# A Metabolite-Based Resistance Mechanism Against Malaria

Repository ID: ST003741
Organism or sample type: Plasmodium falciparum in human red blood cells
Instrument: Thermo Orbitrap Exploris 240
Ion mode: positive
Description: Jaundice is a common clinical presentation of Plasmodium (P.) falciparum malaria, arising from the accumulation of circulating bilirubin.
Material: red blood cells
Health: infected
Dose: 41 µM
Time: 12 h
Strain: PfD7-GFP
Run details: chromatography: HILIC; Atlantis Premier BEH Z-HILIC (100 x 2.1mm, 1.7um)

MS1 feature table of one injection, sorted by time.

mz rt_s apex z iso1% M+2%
74.096 1 6.8e6 - - -
74.096 2 5.9e6 - - -
182.985 3 1.4e7 1 5 -
141.958 3 4.1e6 1 3 -
89.506 3 1.7e6 - - -
124.087 3 1.5e6 - - -
328.915 3 1.3e6 - - -
287.888 3 1.3e6 - - -
87.091 3 8.3e5 - - -
159.969 3 6.9e5 - - -
101.071 3 6.5e5 - - -
98.512 3 6.0e5 - - -
60.044 24 7.1e5 - - -
647.458 43 1.3e6 1 46 11
708.510 43 1.0e6 1 43 11
403.232 44 7.0e5 1 20 -
350.326 45 7.1e5 1 19 -
60.044 46 8.8e5 - - -
329.149 47 2.3e6 1 20 -
442.337 48 9.2e5 1 21 -
347.160 49 2.4e6 - - -
98.096 50 8.6e6 - - -
361.175 50 3.9e6 1 21 2
166.086 50 2.4e6 1 10 -
74.096 50 1.7e6 - - -
384.295 50 1.4e6 1 18 -
228.195 50 6.7e5 1 13 -
309.227 51 1.6e6 1 14 -
212.091 52 1.3e6 1 10 -
251.185 53 3.0e6 1 13 -
196.096 53 7.5e5 1 12 -
80.049 53 7.5e5 - - -
299.139 53 7.4e5 1 17 -
99.100 53 6.3e5 - - -
428.373 54 6.5e6 1 27 4
315.133 54 4.1e6 1 18 2
256.118 54 1.4e6 - - -
317.113 54 8.1e5 1 16 -
333.144 54 4.5e6 1 18 1
400.341 54 4.2e6 1 24 -
426.357 54 4.2e6 1 27 1
230.247 54 1.0e6 1 13 -
414.357 54 9.3e5 1 23 -
424.341 54 6.5e5 - - -
210.112 54 6.1e5 - - -
615.178 55 2.3e6 1 33 12
226.107 55 1.6e6 - - -
314.217 55 1.2e6 - - -
633.254 55 7.2e5 1 35 -
239.148 56 1.3e7 1 11 -
300.201 56 8.3e6 1 13 -
256.175 56 5.2e6 - - -
319.128 56 3.8e6 1 16 -
283.175 56 2.7e6 - - -
529.398 56 2.3e6 - - -
301.118 56 2.3e6 1 17 -
496.339 56 2.2e6 - - -
466.328 56 2.2e6 - - -
344.227 56 2.1e6 - - -
186.221 56 1.8e6 - - -
388.253 56 1.5e6 - - -
432.280 56 1.5e6 - - -
524.370 56 1.4e6 - - -
476.306 56 1.3e6 - - -
214.253 56 1.3e6 1 15 -
200.237 56 1.3e6 - - -
302.102 56 1.3e6 1 16 -
480.344 56 1.2e6 - - -
261.130 56 1.2e6 - - -
282.191 56 9.6e5 - - -
361.139 56 9.0e5 1 18 -
198.076 56 8.7e5 - - -
482.360 56 8.1e5 - - -
520.331 56 7.8e5 - - -
209.138 56 7.5e5 - - -
195.122 57 9.0e6 1 8 -
114.091 57 1.4e6 - - -
184.985 57 7.9e5 - - -
111.091 57 7.7e5 - - -
79.021 63 7.3e5 - - -
79.021 65 6.4e6 1 5 -
182.081 65 1.5e6 1 10 -
150.055 65 9.1e5 1 9 -
79.021 66 8.0e6 1 4 12
79.021 67 1.0e7 1 3 9
74.096 67 1.8e6 - - -
123.055 68 6.6e5 - - -
79.021 70 2.8e7 1 2 12
175.086 70 6.3e5 1 10 -
151.096 70 6.0e5 1 5 -
79.021 71 5.0e7 1 0 7
123.055 71 3.5e6 1 6 -
97.039 71 1.7e6 - - -
79.021 72 7.7e7 1 0 5
79.021 73 7.4e7 1 0 5
80.024 73 1.6e6 1 6 4
80.020 73 5.9e5 - - -
79.021 75 6.2e7 1 0 -
74.096 75 2.3e6 - - -
111.091 76 7.0e5 - - -
